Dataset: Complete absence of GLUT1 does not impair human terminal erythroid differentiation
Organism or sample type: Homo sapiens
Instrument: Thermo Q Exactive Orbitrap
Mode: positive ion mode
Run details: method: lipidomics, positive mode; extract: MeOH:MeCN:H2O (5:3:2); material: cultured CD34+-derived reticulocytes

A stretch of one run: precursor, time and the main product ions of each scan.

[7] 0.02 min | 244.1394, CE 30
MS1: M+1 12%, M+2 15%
#Mass	RelativeIntensity (%)
92.103	11
101.009	17
101.950	7
119.019	76
124.025	9
137.030	30
142.035	67
143.055	7
160.045	23
161.030	7
161.066	100
179.040	5
179.076	60
182.080	5

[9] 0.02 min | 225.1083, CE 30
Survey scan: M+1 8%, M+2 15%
#Mass	RelativeIntensity (%)
76.093	3
92.104	4
101.009	15
101.950	4
119.019	59
124.025	11
137.030	19
142.035	100
160.045	27
161.066	33
162.938	2
165.051	4
179.076	23
219.098	2

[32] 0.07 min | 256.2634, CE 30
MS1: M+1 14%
#Mass	RelativeIntensity (%)
77.941	39
89.961	41
254.221	49
256.262	100

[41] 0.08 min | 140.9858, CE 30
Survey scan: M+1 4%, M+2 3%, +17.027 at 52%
#Mass	RelativeIntensity (%)
58.066	48
58.933	32
59.015	16
70.998	19
95.086	41
116.972	51
117.970	100
117.978	18
120.041	22

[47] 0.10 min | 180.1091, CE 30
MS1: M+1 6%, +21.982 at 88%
#Mass	RelativeIntensity (%)
59.061	100
73.348	17
73.799	19
79.539	18
101.587	18
159.410	21

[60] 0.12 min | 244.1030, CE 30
#Mass	RelativeIntensity (%)
101.009	26
119.019	100
124.024	6
133.929	3
137.029	25
142.035	67
143.056	3
160.045	14
161.029	4
161.046	3
161.066	83
179.040	6
179.076	38
184.082	6

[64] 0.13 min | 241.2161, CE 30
#Mass	RelativeIntensity (%)
98.976	100
114.983	11
116.986	54
128.059	3
134.996	21
140.002	17
153.967	3
158.013	33
158.973	18
175.985	3
176.023	6
176.983	48
177.044	9
241.216	4

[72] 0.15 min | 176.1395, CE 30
#Mass	RelativeIntensity (%)
60.039	20
98.976	39
116.972	100
118.086	65
130.900	23
131.995	39
134.958	48
151.011	23
152.969	32
176.143	28

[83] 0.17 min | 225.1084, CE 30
#Mass	RelativeIntensity (%)
92.105	3
101.009	17
101.950	4
119.019	58
124.025	9
137.029	17
142.035	100
160.045	28
160.987	3
161.066	39
162.922	2
165.050	3
179.076	21
184.082	4

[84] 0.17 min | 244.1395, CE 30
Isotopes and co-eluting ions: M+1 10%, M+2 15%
#Mass	RelativeIntensity (%)
92.104	7
101.009	26
101.950	4
119.019	100
124.024	6
137.030	32
142.035	54
160.045	12
161.066	93
179.040	8
179.076	51
184.082	6
223.878	4

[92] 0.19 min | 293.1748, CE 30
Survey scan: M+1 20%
#Mass	RelativeIntensity (%)
52.938	13
57.070	14
79.884	15
92.103	29
107.050	18
146.082	15
181.050	17
232.946	17
237.110	41
293.174	100

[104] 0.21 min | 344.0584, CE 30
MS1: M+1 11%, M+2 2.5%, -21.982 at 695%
#Mass	RelativeIntensity (%)
92.102	3
124.037	10
152.032	61
169.011	5
170.042	100
197.006	7
197.037	3
215.016	93
215.037	4
269.058	8
284.037	3
326.047	3
326.081	16
344.058	87

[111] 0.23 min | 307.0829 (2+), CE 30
#Mass	RelativeIntensity (%)
82.945	7
84.045	14
92.105	7
112.896	12
114.893	18
130.050	10
142.939	16
164.081	20
178.008	13
191.040	100
191.077	8
192.024	8
288.859	10
289.007	32

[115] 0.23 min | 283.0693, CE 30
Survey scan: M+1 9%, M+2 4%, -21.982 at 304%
#Mass	RelativeIntensity (%)
239.044	1
283.070	100

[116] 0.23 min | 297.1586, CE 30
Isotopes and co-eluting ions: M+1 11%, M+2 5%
#Mass	RelativeIntensity (%)
59.061	100
239.106	32

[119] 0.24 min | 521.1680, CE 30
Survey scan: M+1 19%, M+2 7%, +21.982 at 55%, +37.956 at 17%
#Mass	RelativeIntensity (%)
261.088	7
283.070	100
299.043	4

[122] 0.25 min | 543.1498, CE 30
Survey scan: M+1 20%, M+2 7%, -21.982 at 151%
#Mass	RelativeIntensity (%)
112.896	3
283.070	100
543.150	5

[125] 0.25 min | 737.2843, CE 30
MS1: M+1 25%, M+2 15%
#Mass	RelativeIntensity (%)
261.088	100
299.044	3

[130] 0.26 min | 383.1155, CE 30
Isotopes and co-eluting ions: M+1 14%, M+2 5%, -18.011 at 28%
#Mass	RelativeIntensity (%)
98.919	4
112.896	2
114.893	3
120.967	3
136.940	11
203.053	100
207.014	5
283.070	2
284.071	2
301.041	13

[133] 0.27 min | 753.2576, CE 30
#Mass	RelativeIntensity (%)
59.902	8
92.104	17
96.922	19
112.896	77
114.893	30
260.928	11
283.071	31
299.044	100
301.041	21
315.017	28
378.338	10

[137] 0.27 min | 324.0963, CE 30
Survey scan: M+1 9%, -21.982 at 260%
#Mass	RelativeIntensity (%)
283.070	100

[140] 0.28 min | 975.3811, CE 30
#Mass	RelativeIntensity (%)
73.900	27
89.930	28
92.099	32
92.104	34
112.896	100
242.170	33
299.044	94
308.722	33
315.017	53
717.708	36
804.903	36
839.288	39
925.905	35

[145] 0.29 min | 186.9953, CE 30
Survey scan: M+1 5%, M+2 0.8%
#Mass	RelativeIntensity (%)
104.993	100

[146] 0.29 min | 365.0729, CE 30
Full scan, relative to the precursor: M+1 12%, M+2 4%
#Mass	RelativeIntensity (%)
283.070	100

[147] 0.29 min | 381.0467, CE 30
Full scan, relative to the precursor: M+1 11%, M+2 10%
#Mass	RelativeIntensity (%)
283.069	4
299.044	100

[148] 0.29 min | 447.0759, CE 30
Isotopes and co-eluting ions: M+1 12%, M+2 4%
#Mass	RelativeIntensity (%)
283.070	100
315.017	3

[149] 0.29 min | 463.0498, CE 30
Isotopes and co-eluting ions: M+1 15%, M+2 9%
#Mass	RelativeIntensity (%)
283.069	5
299.044	100

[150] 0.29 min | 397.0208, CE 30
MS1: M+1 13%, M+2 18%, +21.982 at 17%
#Mass	RelativeIntensity (%)
114.893	3
299.044	100
315.017	38

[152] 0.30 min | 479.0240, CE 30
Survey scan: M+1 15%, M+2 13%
#Mass	RelativeIntensity (%)
112.896	4
114.893	8
116.891	3
150.977	3
299.044	100
315.017	70

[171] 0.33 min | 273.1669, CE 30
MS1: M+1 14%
#Mass	RelativeIntensity (%)
57.028	1
77.073	1
96.923	2
114.893	8
116.891	2
191.040	3
191.076	3
196.878	2
198.876	1
273.167	100
